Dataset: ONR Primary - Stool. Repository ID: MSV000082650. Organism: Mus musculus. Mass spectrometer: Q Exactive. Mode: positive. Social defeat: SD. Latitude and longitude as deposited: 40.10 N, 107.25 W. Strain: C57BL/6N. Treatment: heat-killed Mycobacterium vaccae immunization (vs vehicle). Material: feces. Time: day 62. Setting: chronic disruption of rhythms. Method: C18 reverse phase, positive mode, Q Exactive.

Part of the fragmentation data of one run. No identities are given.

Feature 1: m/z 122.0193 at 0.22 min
strong (>30%): 72.9375 122.0193
medium (5-30%): 80.9453 90.9478 97.0078 100.0246 113.9635 116.9662
weak (<5%): 55.9349 81.0452 82.0142 108.9586 118.0349 120.0242

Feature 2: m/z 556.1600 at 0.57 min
strong (>30%): 136.0615
medium (5-30%): 81.0338 127.0518 147.1064 363.8809

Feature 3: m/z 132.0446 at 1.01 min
strong (>30%): 72.9375 86.0966 90.9478 113.9638
medium (5-30%): 90.9033 132.0443
weak (<5%): 70.9584 72.9601 86.0603 103.9817 108.9587 122.0193

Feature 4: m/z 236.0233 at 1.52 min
strong (>30%): 192.0337 210.0438 236.0234
medium (5-30%): 118.0662 177.1494

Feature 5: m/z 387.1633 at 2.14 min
strong (>30%): 387.1595
medium (5-30%): 60.0814 130.9009 162.0552 193.1273 275.9232

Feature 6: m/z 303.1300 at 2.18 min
strong (>30%): 195.0926 285.1239
medium (5-30%): 115.1308 144.1018 193.9300 289.3221

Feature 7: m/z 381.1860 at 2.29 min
strong (>30%): 381.1842
medium (5-30%): 86.0964 100.0216 199.0530 217.0643
weak (<5%): 57.0171

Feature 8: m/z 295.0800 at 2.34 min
strong (>30%): 108.0114 126.0219 212.0048 295.0773
medium (5-30%): 58.9955 84.0812 86.9901 120.0449 142.0685 193.9938 236.0921 278.1005
weak (<5%): 63.0813 156.8124

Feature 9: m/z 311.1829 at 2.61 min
strong (>30%): 311.1834
medium (5-30%): 84.0810 140.9992 149.9351 187.0744 293.1721

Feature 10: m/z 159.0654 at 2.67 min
strong (>30%): 117.0699 131.0857
medium (5-30%): 57.0221 105.0682

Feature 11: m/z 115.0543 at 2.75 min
strong (>30%): 70.0654 72.9375 115.0543
medium (5-30%): 73.9380 74.9377 90.9477 92.9482
weak (<5%): 56.9654 57.9355 91.9483

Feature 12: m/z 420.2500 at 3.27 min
strong (>30%): 420.2491
medium (5-30%): 108.0812 110.0714 168.1019 200.8190 259.1445 277.1545 295.1647 314.9716

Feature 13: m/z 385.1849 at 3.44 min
strong (>30%): 202.0843 325.1518
medium (5-30%): 56.9742 91.0732 111.8479 146.0577 171.9893 184.0753 383.4022 385.1866
weak (<5%): 66.0507

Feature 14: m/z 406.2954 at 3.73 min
strong (>30%): 406.2994
medium (5-30%): 251.8937 299.2114 388.2823

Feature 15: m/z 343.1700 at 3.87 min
strong (>30%): 343.1656
medium (5-30%): 136.0760 164.0707 225.1396
weak (<5%): 64.9193

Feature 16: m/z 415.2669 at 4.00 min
strong (>30%): 415.2656
medium (5-30%): 125.9457 168.8583 323.7187

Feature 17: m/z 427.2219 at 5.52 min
strong (>30%): 285.2419 286.2450
medium (5-30%): 54.9414 62.0605 149.0955 175.1513

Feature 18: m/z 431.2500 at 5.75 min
strong (>30%): 413.2363 431.2480
medium (5-30%): 395.2268
weak (<5%): 57.9511 79.8888 81.8847 85.0962 309.6636 366.6878

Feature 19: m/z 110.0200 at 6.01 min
strong (>30%): 87.0042
medium (5-30%): 67.0546 72.9375 77.9989 90.9478 96.0093
weak (<5%): 53.0393 55.0548 79.0546 81.0703

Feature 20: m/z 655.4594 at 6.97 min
strong (>30%): 337.1824 355.1937
medium (5-30%): 335.1658
weak (<5%): 120.1315 338.1862 353.1805 356.1964 373.2030 378.2086 384.7841 459.5545

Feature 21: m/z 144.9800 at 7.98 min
strong (>30%): 121.9663
medium (5-30%): 62.9295 103.9556
weak (<5%): 144.9824

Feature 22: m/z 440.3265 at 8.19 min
strong (>30%): 440.3266
medium (5-30%): 158.0343
weak (<5%): 64.9107 163.1654 189.7788 305.2827 331.6622

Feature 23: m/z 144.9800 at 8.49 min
strong (>30%): 121.9664
medium (5-30%): 62.9296 103.9558
weak (<5%): 144.9824

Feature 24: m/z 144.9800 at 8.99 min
strong (>30%): 121.9664
medium (5-30%): 62.9296 103.9558
weak (<5%): 144.9822

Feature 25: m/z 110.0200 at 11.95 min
strong (>30%): 72.9375 87.0042
medium (5-30%): 77.9990 88.0044 90.9478 96.0094
weak (<5%): 55.9350 69.9345 71.9297 86.0066 97.0097 99.9483

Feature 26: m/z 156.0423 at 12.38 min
strong (>30%): 72.9375 113.9639 156.0423
medium (5-30%): 73.9376 74.0968 90.9480 102.9483 114.9671 115.9641 119.9510 130.0627 131.9746 132.9590 142.9669
